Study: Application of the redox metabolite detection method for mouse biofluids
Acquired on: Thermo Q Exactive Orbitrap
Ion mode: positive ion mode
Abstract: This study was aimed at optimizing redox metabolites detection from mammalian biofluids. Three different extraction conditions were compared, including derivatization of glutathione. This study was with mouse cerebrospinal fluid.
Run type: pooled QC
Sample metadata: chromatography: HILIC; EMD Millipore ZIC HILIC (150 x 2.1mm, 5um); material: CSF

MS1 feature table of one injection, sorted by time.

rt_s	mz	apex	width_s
280	496.420	2.4e4	9
280	738.659	1.8e4	25
280	259.190	1.8e4	34
281	173.119	2.9e4	36
281	865.802	2.3e4	15
281	169.086	2.2e4	10
281	236.059	2.0e4	7
281	151.075	1.7e4	22
283	210.133	5.4e4	16
283	858.895	5.3e4	68
283	932.859	4.0e4	64
283	192.087	2.4e4	13
283	471.105	2.3e4	19
283	686.200	2.2e4	32
283	270.315	2.1e4	6
283	90.091	2.1e4	23
283	658.508	1.9e4	10
284	408.272	4.8e4	92
284	291.252	3.3e4	173
284	929.833	2.6e4	19
284	626.534	2.5e4	25
284	880.826	2.2e4	42
284	710.627	2.0e4	25
286	431.093	4.3e4	27
286	123.092	3.0e4	21
286	621.438	2.6e4	87
286	188.129	2.3e4	59
286	239.128	2.1e4	68
287	804.942	4.9e4	27
287	193.159	2.5e4	265
287	411.179	1.8e4	25
289	837.771	3.3e4	69
289	364.136	3.2e4	71
289	141.066	3.1e4	45
289	410.186	3.0e4	36
289	654.565	3.0e4	42
289	336.105	3.0e4	91
289	193.083	3.0e4	15
289	317.149	2.8e4	62
289	752.513	2.4e4	57
